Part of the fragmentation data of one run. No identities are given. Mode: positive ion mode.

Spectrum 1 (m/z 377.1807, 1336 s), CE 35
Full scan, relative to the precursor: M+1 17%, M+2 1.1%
358.9637 | 100; 231.0296 | 72; 340.9192 | 18; 315.2087 | 11; 127.0260 | 5; 187.0719 | 5
340.0604 | 4; 237.1271 | 3; 255.1772 | 2; 323.1927 | 1; 213.0122 | 1; 297.2150 | 1

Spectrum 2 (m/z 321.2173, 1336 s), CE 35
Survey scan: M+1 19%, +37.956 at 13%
120.0087 | 100; 166.1292 | 71; 234.1713 | 57; 192.1059 | 27; 216.1314 | 23; 146.0925 | 23
262.2126 | 16; 275.2187 | 6; 164.0526 | 5; 103.1147 | 3; 157.0824 | 3; 128.0732 | 2
302.9515 | 1; 244.0786 | 1

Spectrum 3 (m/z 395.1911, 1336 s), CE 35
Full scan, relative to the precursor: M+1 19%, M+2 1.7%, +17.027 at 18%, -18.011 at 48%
376.9306 | 100; 377.9793 | 7; 359.0372 | 5; 146.9720 | 5; 231.0111 | 4; 249.0462 | 2
340.9757 | 2; 358.3022 | 1; 129.1101 | 1

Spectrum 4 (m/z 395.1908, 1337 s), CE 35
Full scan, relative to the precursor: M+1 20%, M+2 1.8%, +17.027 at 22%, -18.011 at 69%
376.9270 | 100; 358.9110 | 11; 231.0907 | 5; 147.0161 | 4; 249.0100 | 2; 341.0327 | 2

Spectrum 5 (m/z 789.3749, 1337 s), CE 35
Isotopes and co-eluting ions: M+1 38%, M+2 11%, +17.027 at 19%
771.2855 | 100; 745.2838 | 19; 652.3202 | 17; 753.3354 | 13; 542.6183 | 8; 573.4814 | 6
564.4334 | 6; 745.9126 | 5; 649.3745 | 5; 571.4665 | 5; 428.0916 | 5; 699.1619 | 5
740.3165 | 5; 660.1397 | 4; 641.1296 | 4; 772.5853 | 4; 499.0599 | 3; 714.3690 | 3

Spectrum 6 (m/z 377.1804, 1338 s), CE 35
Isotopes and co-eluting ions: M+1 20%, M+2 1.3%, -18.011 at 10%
358.9567 | 100; 231.0849 | 70; 340.8609 | 19; 315.1722 | 10; 187.1149 | 4; 237.0538 | 4
126.9862 | 4; 340.0911 | 3; 212.9852 | 3; 255.1875 | 3; 323.2046 | 1

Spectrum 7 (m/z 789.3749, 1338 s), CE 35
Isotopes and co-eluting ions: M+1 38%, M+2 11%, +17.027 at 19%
772.1970 | 100; 769.7068 | 19; 628.3231 | 18; 746.2772 | 17; 753.8184 | 11; 667.3140 | 11
653.1389 | 10; 754.5093 | 10; 452.1523 | 7; 661.1782 | 7; 747.3974 | 7; 645.3154 | 7
728.3858 | 6; 709.2226 | 6; 692.7908 | 6; 474.2616 | 5; 599.2049 | 5; 472.7208 | 5

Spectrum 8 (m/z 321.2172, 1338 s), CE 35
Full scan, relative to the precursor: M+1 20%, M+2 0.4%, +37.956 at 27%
120.0607 | 100; 166.1270 | 73; 234.1548 | 44; 192.1234 | 26; 146.1445 | 25; 216.2092 | 19
262.1870 | 16; 275.2803 | 14; 164.0737 | 7; 103.1055 | 3; 157.0431 | 3; 302.9853 | 2
220.1645 | 1

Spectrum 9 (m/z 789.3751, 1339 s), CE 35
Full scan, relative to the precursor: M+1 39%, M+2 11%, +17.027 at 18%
394.8126 | 100; 376.9583 | 67; 358.9637 | 19; 231.1018 | 11; 315.2033 | 4; 642.9808 | 3
624.8111 | 3; 341.3174 | 3; 323.0971 | 2; 642.3136 | 2; 770.5195 | 2; 607.0292 | 1
237.1858 | 1; 393.2374 | 1

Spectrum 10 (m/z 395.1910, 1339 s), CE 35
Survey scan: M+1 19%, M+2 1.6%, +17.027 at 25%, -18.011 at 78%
376.9334 | 100; 358.9453 | 12; 231.0351 | 5; 147.0967 | 2; 341.0737 | 2

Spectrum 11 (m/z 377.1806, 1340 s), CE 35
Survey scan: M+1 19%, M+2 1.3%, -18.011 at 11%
358.9330 | 100; 231.0145 | 69; 340.9058 | 22; 315.2276 | 9; 187.1680 | 5; 126.9961 | 4
237.0630 | 3; 255.2054 | 2; 213.0948 | 2; 339.8452 | 2; 323.0684 | 1

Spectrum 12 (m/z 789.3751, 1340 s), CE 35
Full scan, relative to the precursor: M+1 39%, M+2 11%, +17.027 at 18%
772.3410 | 100; 746.3765 | 37; 728.1406 | 20; 740.3344 | 20; 645.1466 | 18; 749.8043 | 17
754.4742 | 17; 751.5283 | 16; 433.7709 | 13; 720.5942 | 12; 744.2772 | 12; 771.3116 | 11
589.8780 | 10; 578.3115 | 10; 552.2613 | 10; 627.0963 | 9; 710.7104 | 9; 274.2693 | 9

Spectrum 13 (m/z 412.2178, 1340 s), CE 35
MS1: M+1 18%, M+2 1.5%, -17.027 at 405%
394.9376 | 100; 376.9304 | 20; 394.2489 | 17

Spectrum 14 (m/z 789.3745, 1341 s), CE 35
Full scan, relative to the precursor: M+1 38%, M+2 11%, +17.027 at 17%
394.8014 | 100; 376.9154 | 71; 359.0550 | 20; 231.1086 | 11; 624.6277 | 6; 341.2427 | 5
315.1894 | 4; 642.8734 | 4; 358.4268 | 4; 606.7681 | 2; 323.1803 | 1; 255.2361 | 1
236.9480 | 1

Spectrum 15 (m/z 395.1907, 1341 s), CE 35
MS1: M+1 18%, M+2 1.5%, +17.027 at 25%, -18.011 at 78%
376.9011 | 100; 358.9879 | 12; 231.0759 | 5; 146.9911 | 2; 340.9123 | 2

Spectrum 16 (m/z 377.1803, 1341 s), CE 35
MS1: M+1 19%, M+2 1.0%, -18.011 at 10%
358.9334 | 100; 231.0940 | 66; 340.8278 | 21; 315.1359 | 9; 127.0591 | 4; 187.0870 | 3
237.1904 | 3; 213.0117 | 2; 255.2151 | 2; 339.8409 | 2; 323.2480 | 1

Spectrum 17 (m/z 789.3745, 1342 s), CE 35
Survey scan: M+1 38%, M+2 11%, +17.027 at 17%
772.3108 | 100; 771.6236 | 50; 745.9762 | 36; 728.2191 | 26; 744.5443 | 18; 648.4209 | 17
623.3198 | 14; 754.3157 | 13; 758.0942 | 13; 505.9940 | 11; 627.2917 | 10; 750.7156 | 10
651.2121 | 9; 739.8168 | 9; 690.9931 | 9; 762.4219 | 9; 600.9341 | 8; 529.2783 | 8

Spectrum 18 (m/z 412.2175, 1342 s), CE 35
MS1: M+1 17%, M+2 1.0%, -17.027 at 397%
395.0779 | 100; 394.4304 | 34; 377.0224 | 20; 376.4088 | 2

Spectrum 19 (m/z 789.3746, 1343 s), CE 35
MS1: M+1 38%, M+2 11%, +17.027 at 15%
394.8292 | 100; 377.0586 | 59; 359.0527 | 17; 376.4303 | 13; 231.0863 | 10; 642.7628 | 7
341.0989 | 5; 315.2713 | 4; 624.8340 | 4; 770.2537 | 2; 340.2291 | 2; 237.1856 | 2
606.8207 | 1

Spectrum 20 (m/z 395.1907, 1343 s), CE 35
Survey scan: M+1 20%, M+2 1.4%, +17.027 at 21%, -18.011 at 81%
376.8765 | 100; 359.0287 | 12; 231.0208 | 4; 340.8371 | 2; 147.1202 | 1

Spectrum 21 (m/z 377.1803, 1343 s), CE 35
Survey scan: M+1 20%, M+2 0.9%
358.9710 | 100; 230.9919 | 67; 341.0034 | 19; 315.2395 | 10; 187.0717 | 4; 340.1579 | 4
127.1414 | 4; 237.0826 | 3; 255.1471 | 2; 213.0541 | 2; 323.0916 | 1

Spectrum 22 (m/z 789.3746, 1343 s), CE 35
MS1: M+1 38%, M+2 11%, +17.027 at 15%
772.1198 | 100; 746.2745 | 26; 754.2470 | 11; 773.2442 | 9; 779.4100 | 8; 473.2935 | 8
767.7487 | 7; 628.1786 | 7; 610.1668 | 6; 614.5681 | 6; 756.1475 | 5; 728.2267 | 5
724.2870 | 5; 660.1873 | 4; 731.3033 | 4; 699.7360 | 4; 595.6065 | 4; 780.9313 | 3

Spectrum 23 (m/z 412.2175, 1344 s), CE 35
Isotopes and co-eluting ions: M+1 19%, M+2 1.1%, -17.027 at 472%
395.0237 | 100; 394.3913 | 34; 377.0099 | 20; 376.4005 | 4

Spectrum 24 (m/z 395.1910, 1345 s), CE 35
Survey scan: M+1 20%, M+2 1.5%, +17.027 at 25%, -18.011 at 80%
376.9135 | 100; 358.9510 | 10; 231.0506 | 4; 147.0244 | 2

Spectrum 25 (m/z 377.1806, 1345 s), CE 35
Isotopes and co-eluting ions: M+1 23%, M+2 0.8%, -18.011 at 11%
358.9947 | 100; 231.0462 | 76; 341.0412 | 19; 358.3894 | 17; 315.1866 | 11; 340.2859 | 7
187.0641 | 5; 127.0205 | 3; 237.2218 | 3; 255.2403 | 3; 212.9978 | 2; 323.1086 | 1

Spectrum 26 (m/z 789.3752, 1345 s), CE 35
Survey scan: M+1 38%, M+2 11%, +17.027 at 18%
771.2177 | 100; 727.2134 | 22; 744.3655 | 20; 652.3170 | 17; 753.2431 | 16; 728.3315 | 15
757.3171 | 14; 754.4658 | 13; 638.2441 | 13; 660.2747 | 12; 555.3634 | 12; 412.1391 | 10
480.3791 | 9; 780.6810 | 9; 539.2916 | 9; 745.5063 | 9; 666.4548 | 8; 627.7116 | 8

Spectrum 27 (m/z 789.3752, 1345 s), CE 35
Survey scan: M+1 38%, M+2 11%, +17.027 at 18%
772.2009 | 100; 771.2458 | 52; 780.6349 | 34; 746.3239 | 24; 660.1314 | 18; 745.3225 | 13
753.4161 | 13; 728.1036 | 13; 773.3088 | 9; 762.4425 | 7; 758.1893 | 7; 759.6287 | 7
667.4386 | 6; 743.6846 | 5; 628.4305 | 5; 730.1475 | 5; 669.4133 | 5; 542.4088 | 5

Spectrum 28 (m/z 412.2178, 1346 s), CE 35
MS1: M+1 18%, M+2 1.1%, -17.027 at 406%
394.9383 | 100; 394.3331 | 34; 377.1393 | 18; 376.4644 | 5; 403.1096 | 1

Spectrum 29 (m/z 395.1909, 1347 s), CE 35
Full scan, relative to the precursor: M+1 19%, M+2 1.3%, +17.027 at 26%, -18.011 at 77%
376.9956 | 100; 376.3708 | 15; 359.0390 | 9; 231.0673 | 5; 147.1142 | 3; 341.0476 | 1
358.3926 | 1; 249.0172 | 1; 129.1285 | 1

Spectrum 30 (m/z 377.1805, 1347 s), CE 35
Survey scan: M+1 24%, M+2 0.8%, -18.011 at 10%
358.9696 | 100; 231.0781 | 70; 340.9534 | 18; 315.1772 | 10; 340.1440 | 5; 187.0370 | 4
127.0401 | 4; 237.1019 | 3; 255.1526 | 2; 249.1118 | 2; 317.1971 | 2; 213.0365 | 2
323.1626 | 1; 129.0890 | 1

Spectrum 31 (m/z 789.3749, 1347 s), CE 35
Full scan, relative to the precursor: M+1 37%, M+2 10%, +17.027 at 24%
771.2551 | 100; 770.6356 | 16; 772.2326 | 15; 753.2603 | 12; 745.6038 | 11; 780.3173 | 10
672.1655 | 9; 758.7432 | 9; 729.3574 | 9; 754.3055 | 7; 768.3297 | 7; 591.2694 | 7
563.4317 | 7; 707.5317 | 7; 724.0121 | 6; 473.4692 | 6; 370.1436 | 6; 719.3787 | 6

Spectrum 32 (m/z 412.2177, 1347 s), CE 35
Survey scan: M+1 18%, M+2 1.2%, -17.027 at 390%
394.8019 | 100; 376.9070 | 17; 247.2272 | 1; 265.0775 | 1

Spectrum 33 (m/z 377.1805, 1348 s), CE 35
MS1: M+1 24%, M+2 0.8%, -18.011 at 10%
271.1545 | 100; 319.0862 | 45; 243.1256 | 27; 291.0787 | 14; 360.1544 | 4; 359.4218 | 2
232.1289 | 2; 231.1067 | 2; 368.9638 | 1; 150.0729 | 1; 218.1610 | 1

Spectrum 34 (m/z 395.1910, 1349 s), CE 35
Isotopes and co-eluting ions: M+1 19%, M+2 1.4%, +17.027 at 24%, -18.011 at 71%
376.9085 | 100; 358.9118 | 9; 147.1516 | 4; 231.0672 | 4; 129.0658 | 2; 249.0041 | 2
341.0372 | 1

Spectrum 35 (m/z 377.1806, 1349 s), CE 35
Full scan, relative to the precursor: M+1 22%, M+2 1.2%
358.9368 | 100; 231.0777 | 71; 340.9836 | 19; 315.0809 | 10; 248.9531 | 6; 127.1214 | 4
187.0902 | 4; 237.0284 | 4; 340.1623 | 3; 129.1269 | 3; 317.2305 | 2; 255.1439 | 2
213.0670 | 2; 323.2139 | 1; 297.2575 | 1

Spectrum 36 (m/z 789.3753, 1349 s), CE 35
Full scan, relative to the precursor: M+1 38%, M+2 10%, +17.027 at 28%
771.1992 | 100; 780.4364 | 20; 772.3292 | 18; 627.2637 | 12; 753.2151 | 10; 652.1744 | 10
745.6188 | 10; 770.5851 | 9; 676.5871 | 9; 767.4915 | 8; 752.4957 | 8; 768.7222 | 7
507.3166 | 7; 756.0886 | 7; 742.9343 | 6; 744.9955 | 6; 775.7708 | 6; 626.4995 | 6

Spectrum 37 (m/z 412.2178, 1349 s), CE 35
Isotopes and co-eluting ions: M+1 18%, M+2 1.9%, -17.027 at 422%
394.9472 | 100; 394.3142 | 28; 376.9992 | 20; 376.2493 | 3; 247.1599 | 2; 403.3993 | 1
265.2489 | 1; 353.3019 | 1

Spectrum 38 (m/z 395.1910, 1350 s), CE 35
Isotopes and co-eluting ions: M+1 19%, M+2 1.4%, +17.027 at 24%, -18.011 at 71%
377.0461 | 100; 376.4418 | 22; 386.4020 | 16; 378.1526 | 15; 359.0796 | 15; 309.0872 | 8
350.1846 | 6; 147.1698 | 6; 349.2209 | 5; 230.9692 | 4; 203.1007 | 4; 351.2289 | 4
387.2935 | 4; 308.1947 | 3; 249.1150 | 3; 364.4178 | 3; 259.1616 | 2; 287.1693 | 2

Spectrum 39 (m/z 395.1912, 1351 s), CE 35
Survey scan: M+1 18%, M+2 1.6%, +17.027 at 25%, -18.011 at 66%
376.8898 | 100; 359.1772 | 7; 146.9759 | 6; 231.0411 | 4; 249.0128 | 3; 129.1018 | 2
341.0426 | 1

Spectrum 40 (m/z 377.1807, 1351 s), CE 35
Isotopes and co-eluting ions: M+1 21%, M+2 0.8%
358.9219 | 100; 231.0669 | 73; 340.8957 | 18; 315.1702 | 10; 248.8872 | 8; 187.1080 | 5
340.1351 | 5; 127.0186 | 4; 129.1385 | 4; 317.2557 | 3; 237.1339 | 3; 212.9697 | 3
255.1737 | 2; 323.1465 | 2; 318.2202 | 1; 146.9828 | 1; 297.1189 | 1

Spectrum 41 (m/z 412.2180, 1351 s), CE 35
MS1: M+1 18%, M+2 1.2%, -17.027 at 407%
394.9677 | 100; 394.2744 | 27; 377.1318 | 19; 376.4200 | 5; 403.1359 | 2; 265.3067 | 1

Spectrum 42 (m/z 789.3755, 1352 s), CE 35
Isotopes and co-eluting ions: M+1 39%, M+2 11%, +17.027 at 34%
771.1957 | 100; 780.2204 | 21; 745.4081 | 20; 710.2986 | 13; 627.1676 | 13; 757.1830 | 12
753.2471 | 11; 746.5587 | 9; 719.8779 | 9; 718.9792 | 8; 772.1271 | 8; 611.2402 | 8
781.2092 | 8; 702.2396 | 8; 708.1573 | 7; 727.3718 | 7; 777.1235 | 7; 709.0394 | 7

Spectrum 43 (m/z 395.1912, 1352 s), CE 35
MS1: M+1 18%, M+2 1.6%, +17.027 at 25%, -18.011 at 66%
377.0222 | 100; 378.0387 | 39; 358.9979 | 12; 351.1551 | 10; 350.1884 | 8; 376.1313 | 8
387.3983 | 6; 249.1063 | 6; 360.2982 | 5; 231.1060 | 5; 147.0814 | 4; 372.8965 | 4
309.1192 | 4; 349.1531 | 3; 233.2632 | 2; 215.2583 | 2; 230.2759 | 2; 203.1374 | 2

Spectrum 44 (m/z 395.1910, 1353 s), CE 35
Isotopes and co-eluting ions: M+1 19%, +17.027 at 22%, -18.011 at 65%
376.9300 | 100; 376.2613 | 17; 359.1302 | 9; 248.8955 | 8; 231.0753 | 7; 146.8650 | 7
129.0545 | 3; 341.1348 | 1; 127.1158 | 1

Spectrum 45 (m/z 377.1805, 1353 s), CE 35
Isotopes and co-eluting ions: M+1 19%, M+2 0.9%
358.9090 | 100; 231.0090 | 74; 340.9338 | 22; 315.2046 | 10; 248.9130 | 9; 317.1705 | 5
127.0925 | 5; 129.0439 | 5; 187.0765 | 4; 237.0211 | 3; 255.1970 | 3; 213.0097 | 2
318.2866 | 2; 175.1015 | 2; 323.1399 | 2; 339.6936 | 1; 144.9920 | 1

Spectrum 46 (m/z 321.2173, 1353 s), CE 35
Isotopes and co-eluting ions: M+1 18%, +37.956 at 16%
120.0576 | 100; 275.2968 | 56; 166.0587 | 56; 234.1632 | 43; 216.1229 | 23; 174.1498 | 11
146.0398 | 9; 262.2213 | 8; 220.1476 | 5; 192.1179 | 4; 103.0889 | 3; 303.1257 | 2
118.1088 | 2; 157.1459 | 2; 131.1179 | 2; 218.1618 | 1; 121.0705 | 1; 164.1489 | 1

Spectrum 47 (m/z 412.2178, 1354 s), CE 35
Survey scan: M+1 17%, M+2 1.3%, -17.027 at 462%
394.9181 | 100; 394.2004 | 25; 377.1924 | 15; 402.9914 | 2; 353.3346 | 1

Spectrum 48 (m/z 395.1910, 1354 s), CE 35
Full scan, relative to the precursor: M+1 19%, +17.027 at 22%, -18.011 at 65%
377.2298 | 100; 378.0817 | 95; 351.2336 | 25; 350.0526 | 24; 359.0991 | 22; 249.0587 | 19
387.3519 | 19; 231.1285 | 13; 360.2504 | 13; 368.0891 | 6; 327.0030 | 6; 249.8912 | 6
379.0586 | 5; 352.2911 | 5; 259.1081 | 5; 307.2711 | 4; 203.2211 | 4; 348.7395 | 4

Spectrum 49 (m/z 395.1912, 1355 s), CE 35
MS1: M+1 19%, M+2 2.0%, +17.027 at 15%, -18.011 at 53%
376.9474 | 100; 376.2826 | 39; 248.9099 | 19; 230.9957 | 17; 358.8922 | 9; 147.0738 | 5
129.0069 | 4; 127.1514 | 2; 341.0819 | 2; 144.9979 | 1; 146.1893 | 1; 385.9185 | 1

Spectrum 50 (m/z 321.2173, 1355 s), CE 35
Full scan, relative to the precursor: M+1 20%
120.0010 | 100; 275.1838 | 71; 166.1148 | 51; 234.2139 | 43; 216.2101 | 29; 174.1296 | 10
262.1406 | 10; 146.1227 | 8; 192.1399 | 4; 202.0585 | 3; 103.1130 | 3; 157.1657 | 3
220.1346 | 2; 188.1582 | 2; 276.2336 | 1; 235.1368 | 1; 311.9034 | 1

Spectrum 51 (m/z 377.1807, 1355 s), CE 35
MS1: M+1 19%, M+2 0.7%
358.9179 | 100; 231.0241 | 88; 249.0063 | 25; 340.9528 | 17; 129.0448 | 15; 315.1433 | 10
126.9947 | 10; 317.1372 | 9; 340.2395 | 4; 187.1103 | 4; 237.2118 | 3; 212.9115 | 3
255.0112 | 2; 318.2704 | 2; 145.0883 | 2; 175.1031 | 2; 297.2130 | 1; 323.1630 | 1

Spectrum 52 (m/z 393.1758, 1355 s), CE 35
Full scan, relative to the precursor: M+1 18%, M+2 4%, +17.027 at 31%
144.9607 | 100; 375.2065 | 56; 378.9446 | 53; 383.7411 | 32; 259.1459 | 27; 349.1990 | 24
364.2394 | 22; 289.3286 | 20; 363.3341 | 19; 320.1209 | 15; 334.8311 | 14; 370.2507 | 13
318.0476 | 12; 245.3107 | 11; 357.0578 | 11; 196.0265 | 10; 319.2392 | 10; 146.0078 | 9

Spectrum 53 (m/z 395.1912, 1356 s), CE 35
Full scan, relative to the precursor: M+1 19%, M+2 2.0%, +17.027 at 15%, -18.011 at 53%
377.0775 | 100; 386.4368 | 34; 230.9748 | 22; 248.9525 | 21; 377.9990 | 17; 359.0466 | 11
351.1649 | 8; 387.2471 | 6; 379.1024 | 6; 381.3610 | 5; 375.3987 | 4; 126.9620 | 4
350.1568 | 4; 233.1074 | 3; 372.9337 | 3; 147.0765 | 3; 349.2672 | 3; 321.8501 | 3

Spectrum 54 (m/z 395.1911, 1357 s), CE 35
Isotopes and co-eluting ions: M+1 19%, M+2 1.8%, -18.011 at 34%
376.7157 | 100; 248.8877 | 24; 231.0302 | 18; 375.8645 | 8; 358.9533 | 5; 129.0875 | 4
147.1163 | 2; 127.1634 | 2; 340.9672 | 1

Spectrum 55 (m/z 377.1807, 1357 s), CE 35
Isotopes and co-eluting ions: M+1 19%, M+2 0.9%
230.9858 | 100; 359.0016 | 65; 248.9298 | 57; 129.1377 | 37; 127.0316 | 16; 340.9680 | 14
248.3040 | 10; 317.2610 | 9; 358.2582 | 7; 315.2104 | 7; 145.0008 | 5; 212.9517 | 4
340.3161 | 4; 187.1581 | 4; 237.1217 | 3; 323.2733 | 2; 175.1288 | 2; 318.2118 | 2

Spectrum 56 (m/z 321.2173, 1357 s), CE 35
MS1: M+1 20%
120.0208 | 100; 275.2180 | 54; 166.0551 | 46; 234.1111 | 35; 216.1800 | 20; 174.1353 | 8
146.1707 | 6; 262.2894 | 5; 192.1085 | 4; 103.0615 | 4; 201.9546 | 2; 220.1538 | 2
188.2424 | 2; 149.1127 | 2; 131.1340 | 1

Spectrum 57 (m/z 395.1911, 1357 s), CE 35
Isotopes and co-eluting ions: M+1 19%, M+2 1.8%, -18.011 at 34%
376.7821 | 100; 248.9471 | 24; 378.0113 | 14; 376.0809 | 14; 230.9692 | 11; 358.9250 | 6
386.9129 | 5; 386.1447 | 4; 360.0958 | 3; 375.1837 | 3; 126.9904 | 2; 147.1199 | 2
372.2625 | 2; 230.0775 | 2; 309.1724 | 2; 250.1033 | 2; 351.0230 | 2; 129.0305 | 1

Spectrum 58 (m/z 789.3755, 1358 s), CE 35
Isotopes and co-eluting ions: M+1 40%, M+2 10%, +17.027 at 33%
771.2431 | 100; 772.2692 | 19; 780.4386 | 17; 752.7546 | 14; 753.4116 | 12; 745.2326 | 12
759.5191 | 10; 444.2018 | 9; 761.3489 | 9; 781.0479 | 8; 742.2892 | 8; 626.9401 | 7
656.9552 | 7; 727.4832 | 7; 660.5771 | 7; 609.2990 | 7; 757.4034 | 7; 604.2657 | 7

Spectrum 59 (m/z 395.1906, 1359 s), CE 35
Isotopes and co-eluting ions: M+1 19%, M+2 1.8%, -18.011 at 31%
376.8351 | 100; 376.1120 | 30; 248.8906 | 30; 230.9392 | 25; 358.8782 | 5; 129.1244 | 5
127.0527 | 3; 147.0422 | 2; 341.1858 | 1

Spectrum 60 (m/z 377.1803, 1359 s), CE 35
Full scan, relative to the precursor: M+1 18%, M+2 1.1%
230.9663 | 100; 248.8105 | 83; 129.0868 | 47; 359.0228 | 40; 126.9847 | 19; 340.8814 | 10
317.1990 | 7; 145.0680 | 6; 358.4009 | 5; 315.1609 | 4; 318.2203 | 3; 213.0657 | 3
111.1062 | 2; 187.1353 | 2; 175.1672 | 2; 340.0123 | 2; 221.1673 | 1; 255.0610 | 1

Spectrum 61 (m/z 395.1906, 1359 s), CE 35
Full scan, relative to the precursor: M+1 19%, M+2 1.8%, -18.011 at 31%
376.7898 | 100; 377.8183 | 44; 248.8553 | 18; 386.3763 | 18; 230.8816 | 13; 375.9527 | 8
231.9833 | 5; 250.0326 | 5; 146.8656 | 4; 387.4273 | 4; 375.3404 | 3; 358.7898 | 3
360.0009 | 3; 129.0514 | 2; 326.7065 | 2; 351.1509 | 2; 379.2956 | 2; 380.1187 | 2

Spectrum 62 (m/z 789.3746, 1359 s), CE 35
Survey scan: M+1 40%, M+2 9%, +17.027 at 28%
771.2011 | 100; 745.3168 | 12; 727.4664 | 12; 642.2501 | 10; 444.1406 | 9; 753.2432 | 9
598.6738 | 8; 779.9632 | 6; 761.2449 | 6; 772.2299 | 6; 780.5779 | 6; 758.4493 | 5
432.4067 | 5; 732.8260 | 5; 729.2288 | 5; 666.3495 | 5; 468.3440 | 5; 683.2364 | 4

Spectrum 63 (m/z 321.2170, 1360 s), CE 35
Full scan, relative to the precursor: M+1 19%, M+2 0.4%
120.0857 | 100; 275.2074 | 61; 166.1625 | 57; 234.2379 | 38; 216.1878 | 25; 174.1318 | 9
146.1182 | 9; 262.2576 | 7; 192.0718 | 4; 201.8494 | 3; 220.1408 | 3; 103.1069 | 3
157.1562 | 2; 302.9021 | 2; 188.1912 | 2; 148.1955 | 2; 164.1961 | 2; 312.3464 | 1

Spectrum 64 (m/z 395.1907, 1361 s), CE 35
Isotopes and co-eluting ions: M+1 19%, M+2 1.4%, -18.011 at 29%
376.7914 | 100; 249.0773 | 24; 230.9883 | 21; 376.0756 | 17; 127.1210 | 3; 359.1443 | 2
146.9367 | 2; 340.9420 | 1

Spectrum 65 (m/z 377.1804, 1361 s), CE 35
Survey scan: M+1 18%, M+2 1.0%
230.9622 | 100; 248.8442 | 86; 129.0116 | 48; 359.0815 | 33; 127.0989 | 22; 317.2198 | 11
341.0098 | 10; 144.9548 | 7; 175.0747 | 3; 318.2630 | 3; 315.1725 | 3; 111.1076 | 3
213.0330 | 3; 187.1130 | 2; 323.1883 | 2; 237.1032 | 2; 340.1275 | 1; 255.2727 | 1

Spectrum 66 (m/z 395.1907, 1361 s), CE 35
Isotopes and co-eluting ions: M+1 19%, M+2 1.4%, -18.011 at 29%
377.9199 | 100; 377.0589 | 95; 248.8093 | 23; 386.4530 | 22; 230.9628 | 18; 376.0529 | 15
387.4008 | 13; 249.9970 | 13; 232.0282 | 12; 350.3099 | 6; 146.9736 | 6; 333.1448 | 5
322.3100 | 4; 372.3316 | 4; 130.0308 | 3; 365.2752 | 3; 368.3118 | 3; 363.1333 | 3

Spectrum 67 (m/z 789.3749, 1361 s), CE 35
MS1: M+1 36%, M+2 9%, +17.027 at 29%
771.3327 | 100; 745.1721 | 30; 444.3628 | 22; 770.6817 | 22; 659.9946 | 18; 772.2891 | 16
780.4848 | 16; 753.0479 | 10; 627.2025 | 10; 725.1778 | 10; 592.1490 | 8; 712.1722 | 7
598.2882 | 7; 582.0125 | 7; 668.1329 | 7; 696.0793 | 7; 458.4808 | 7; 776.0748 | 7

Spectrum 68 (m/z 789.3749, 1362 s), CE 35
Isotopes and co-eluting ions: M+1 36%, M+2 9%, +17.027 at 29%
772.1893 | 100; 746.3670 | 29; 780.6912 | 26; 754.2114 | 24; 771.5446 | 23; 758.0483 | 19
767.8695 | 18; 628.2901 | 10; 541.2982 | 9; 781.5468 | 8; 762.3463 | 8; 444.1970 | 8
445.3130 | 7; 713.8502 | 7; 681.1297 | 7; 719.1671 | 7; 730.4677 | 7; 522.3016 | 7

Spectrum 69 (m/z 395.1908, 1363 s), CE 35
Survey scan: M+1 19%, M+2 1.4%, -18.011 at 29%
376.8159 | 100; 230.8988 | 20; 249.0257 | 20; 375.9070 | 12; 129.1053 | 4; 359.1129 | 3
127.1080 | 2; 147.0607 | 2; 358.3348 | 1; 341.1106 | 1

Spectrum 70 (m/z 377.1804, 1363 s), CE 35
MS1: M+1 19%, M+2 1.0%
231.1241 | 100; 248.8368 | 98; 129.1114 | 54; 358.9867 | 50; 317.2507 | 24; 127.0333 | 22
341.1194 | 11; 358.2684 | 9; 145.0372 | 7; 318.3401 | 6; 175.0835 | 5; 315.0532 | 5
212.8889 | 4; 111.0645 | 4; 340.2855 | 3; 187.0535 | 3; 367.7542 | 3; 221.1458 | 3

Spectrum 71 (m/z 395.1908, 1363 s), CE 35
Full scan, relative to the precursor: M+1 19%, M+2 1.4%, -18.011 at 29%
377.8581 | 100; 376.9337 | 30; 249.9933 | 15; 249.1064 | 14; 372.6606 | 11; 387.3597 | 8
232.0306 | 7; 352.0956 | 7; 231.0256 | 5; 322.1538 | 5; 373.8237 | 5; 346.2007 | 5
379.0466 | 4; 360.1371 | 4; 351.0612 | 3; 326.9807 | 3; 350.0367 | 3; 359.4220 | 3

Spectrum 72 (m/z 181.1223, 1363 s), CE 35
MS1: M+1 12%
163.1442 | 100; 125.0550 | 3

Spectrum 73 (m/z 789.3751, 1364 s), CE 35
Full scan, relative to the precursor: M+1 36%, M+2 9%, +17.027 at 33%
771.2444 | 100; 444.3837 | 55; 745.5336 | 14; 772.1946 | 12; 458.2774 | 11; 642.2422 | 10
432.1422 | 9; 761.5551 | 9; 627.4151 | 8; 657.7982 | 8; 445.2941 | 8; 662.2612 | 8
414.2952 | 8; 757.3679 | 7; 342.1766 | 7; 358.2063 | 6; 660.3405 | 6; 744.8876 | 6

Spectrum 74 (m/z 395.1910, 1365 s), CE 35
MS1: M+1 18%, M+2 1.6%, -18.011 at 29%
376.7156 | 100; 248.9571 | 30; 230.9132 | 20; 129.1326 | 4; 147.1339 | 3; 359.0536 | 3
127.0653 | 3; 333.0431 | 2; 358.4002 | 2; 375.4359 | 2; 340.9568 | 1

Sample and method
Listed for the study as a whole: Physcomitrium patens, blank sample
MS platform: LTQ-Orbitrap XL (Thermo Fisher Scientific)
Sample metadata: strain: Gransden; treatment: 34S treatment; tissue: gametophore
Study: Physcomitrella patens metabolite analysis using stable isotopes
